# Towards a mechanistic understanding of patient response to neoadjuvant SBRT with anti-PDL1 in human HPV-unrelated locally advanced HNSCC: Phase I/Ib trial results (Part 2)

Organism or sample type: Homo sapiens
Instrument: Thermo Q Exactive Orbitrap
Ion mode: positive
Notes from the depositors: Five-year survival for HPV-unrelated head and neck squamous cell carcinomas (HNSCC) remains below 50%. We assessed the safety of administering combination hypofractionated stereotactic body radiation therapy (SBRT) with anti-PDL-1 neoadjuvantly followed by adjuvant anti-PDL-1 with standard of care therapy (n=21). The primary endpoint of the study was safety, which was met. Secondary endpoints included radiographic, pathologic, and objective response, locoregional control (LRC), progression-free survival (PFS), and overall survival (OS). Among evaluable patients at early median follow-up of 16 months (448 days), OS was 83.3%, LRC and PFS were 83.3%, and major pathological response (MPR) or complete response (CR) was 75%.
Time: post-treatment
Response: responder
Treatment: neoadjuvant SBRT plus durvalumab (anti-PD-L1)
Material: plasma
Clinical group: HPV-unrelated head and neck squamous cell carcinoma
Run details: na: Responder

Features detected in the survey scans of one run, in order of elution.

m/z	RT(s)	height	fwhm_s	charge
400.763	112	8.9e4	2	-
104.105	112	8.8e4	3	-
950.368	112	8.0e4	1	-
523.299	112	7.7e4	2	-
104.107	112	7.5e4	4	-
176.953	112	7.0e4	4	-
589.234	112	6.7e4	2	-
194.154	112	6.4e4	3	-
116.524	112	6.3e4	3	-
207.138	112	6.0e4	3	-
100.513	112	6.0e4	2	-
237.873	112	4.5e4	3	-
296.146	113	3.7e5	3	2
357.278	113	2.0e5	2	-
224.011	113	4.1e4	2	-
317.659	113	3.8e5	3	2
336.063	113	2.1e5	2	-
110.522	113	1.6e5	1	-
225.112	113	1.3e5	2	-
207.101	113	1.1e5	2	-
338.060	113	8.0e4	2	-
269.136	113	6.5e4	1	-
309.227	113	6.0e4	1	-
272.684	113	4.8e4	3	-
136.062	113	4.7e4	6	-
229.143	113	2.5e5	2	-
524.799	113	2.0e5	3	-
107.070	113	2.0e5	2	-
456.331	113	1.5e5	1	-
330.263	113	1.4e5	1	-
318.657	113	1.3e5	4	2
148.004	113	1.3e5	1	-
185.114	113	1.3e5	2	-
115.086	113	1.1e5	2	-
366.263	113	1.0e5	1	-
180.159	113	5.5e4	1	-
181.122	113	4.3e4	5	-
136.112	113	3.0e4	4	-
436.253	114	4.5e5	2	-
391.196	114	2.6e5	2	-
313.161	114	1.7e5	2	-
386.289	114	1.5e5	2	-
336.237	114	1.1e5	1	-
306.151	114	9.6e4	4	-
308.206	114	8.7e4	2	-
626.353	114	6.2e4	2	-
130.522	114	6.2e4	3	-
706.335	114	5.5e4	3	-
590.233	114	5.4e4	2	-
200.018	114	5.0e4	2	-
586.358	114	4.1e4	2	-
92.037	114	2.9e4	4	-
83.038	114	2.8e4	3	-
264.268	114	3.8e5	2	-
301.284	114	1.9e5	2	-
318.300	114	8.6e4	1	-
302.214	114	3.5e5	2	-
290.268	114	2.0e5	1	-
139.112	114	1.3e5	3	-
285.289	114	6.6e4	1	-
123.964	114	6.2e4	2	-
535.035	114	3.4e4	1	-
240.232	114	3.3e4	2	-
686.567	114	3.1e4	3	-
191.106	115	3.5e5	2	-
363.217	115	2.7e5	2	-
415.104	115	2.3e5	1	-
419.100	115	2.2e5	1	1
183.078	115	2.1e5	2	-
410.102	115	1.8e5	2	-
307.201	115	1.8e5	1	-
412.290	115	1.6e5	2	-
225.159	115	1.5e5	2	-
500.343	115	1.1e5	1	-
404.227	115	1.1e5	2	-
412.305	115	6.7e4	2	-
480.212	115	5.6e4	1	-
458.131	115	5.3e4	1	-
82.997	115	3.7e4	4	-
526.376	115	2.9e4	5	-
197.117	115	3.3e5	2	-
399.141	115	2.4e5	2	-
778.283	115	1.7e5	1	-
777.283	115	1.5e5	1	-
69.069	115	1.4e5	2	-
765.327	115	1.3e5	1	-
456.316	115	1.2e5	2	-
367.193	115	1.2e5	2	-
111.044	115	3.4e5	1	-
142.123	115	2.6e5	2	-
69.070	115	2.1e5	2	-
356.279	115	1.8e5	2	-
325.164	115	1.8e5	2	-
882.534	115	1.2e5	1	-
478.331	115	9.9e4	5	-
388.305	115	9.0e4	1	-
111.041	115	8.5e4	2	-
263.185	115	8.2e4	1	-
422.099	115	7.8e4	2	-
219.159	115	7.2e4	1	-
392.279	115	5.3e4	1	-
83.039	115	5.1e4	4	-
454.080	115	4.4e4	2	-
291.180	116	2.7e5	2	-
91.006	116	2.2e5	2	-
429.072	116	1.6e5	2	-
129.127	116	1.6e5	2	-
297.090	116	1.3e5	2	-
904.515	116	1.2e5	2	-
200.164	116	6.5e4	3	-
111.117	116	4.3e4	1	-
85.061	116	3.3e4	4	-
83.043	116	3.0e4	3	-
244.190	116	3.7e5	2	-
512.333	116	2.4e5	1	-
372.201	116	1.5e5	2	-
255.206	116	1.4e5	2	-
155.107	116	1.2e5	2	-
675.543	116	1.1e5	10	1
347.221	116	9.4e4	1	-
223.132	116	9.3e4	2	-
122.096	116	8.9e4	3	-
362.216	116	7.4e4	2	-
315.133	116	6.9e4	2	-
756.553	116	6.8e4	10	-
730.594	116	5.7e4	5	-
768.588	116	5.3e4	5	-
794.604	116	5.0e4	3	-
85.078	116	4.3e4	5	-
102.055	116	3.4e4	3	-
589.233	116	4.4e4	2	-
796.619	116	3.3e4	3	-
198.149	117	8.2e4	1	-
345.191	117	5.3e4	2	-
227.200	117	4.0e4	3	-
768.553	117	3.8e4	2	-
546.354	117	3.7e4	3	-
200.018	117	3.5e4	2	-
792.590	117	3.0e4	3	-
213.141	117	3.0e4	4	-
288.640	117	2.9e4	2	-
784.584	117	4.5e5	8	1
393.206	117	3.3e5	1	1
782.569	117	3.3e5	7	1
158.998	117	3.0e5	4	-
701.558	117	2.4e5	4	1
544.337	117	2.3e5	3	1
806.568	117	2.3e5	13	-
810.599	117	2.2e5	7	1
813.683	117	2.1e5	4	1
541.225	117	1.9e5	2	-
808.583	117	1.9e5	10	1
186.131	117	1.8e5	3	-
811.667	117	1.8e5	4	1
731.605	117	1.7e5	4	-
343.285	117	1.7e5	3	2
394.295	117	1.5e5	2	-
812.613	117	1.2e5	6	1
177.091	117	1.2e5	1	-
330.245	117	1.1e5	1	-
519.242	117	1.1e5	1	-
558.384	117	1.1e5	1	-
732.553	117	1.1e5	6	1
392.227	117	1.1e5	1	-
290.139	117	1.1e5	2	-
229.143	117	1.1e5	2	-
310.154	117	9.0e4	2	-
729.589	117	8.6e4	4	-
759.636	117	8.1e4	6	1
602.410	117	7.8e4	2	-
375.201	117	7.4e4	2	-
358.295	117	6.8e4	2	-
766.574	117	6.8e4	7	-
352.290	117	6.0e4	3	-
537.806	117	5.7e4	1	2
734.567	117	5.5e4	7	1
289.641	117	5.4e4	3	-
258.590	117	5.3e4	1	-
391.284	117	5.1e4	3	-
717.590	117	5.0e4	2	-
373.273	117	4.9e4	3	-
757.621	117	4.8e4	3	-
725.556	117	4.4e4	6	-
199.133	117	4.2e4	2	-
834.599	117	4.1e4	2	-
504.343	117	4.1e4	3	-
195.138	117	3.4e4	3	-
114.016	117	3.3e4	2	-
450.320	117	3.2e4	2	-
183.149	117	3.1e4	2	-
188.100	117	2.7e4	2	-
382.270	117	2.3e4	2	-
302.305	117	1.6e5	1	-
785.652	117	1.4e5	10	1
160.996	117	1.3e5	4	-
121.966	117	1.3e5	8	-
514.357	117	1.2e5	1	-
914.559	117	9.8e4	1	-
470.332	117	8.3e4	2	-
154.122	117	7.6e4	1	-
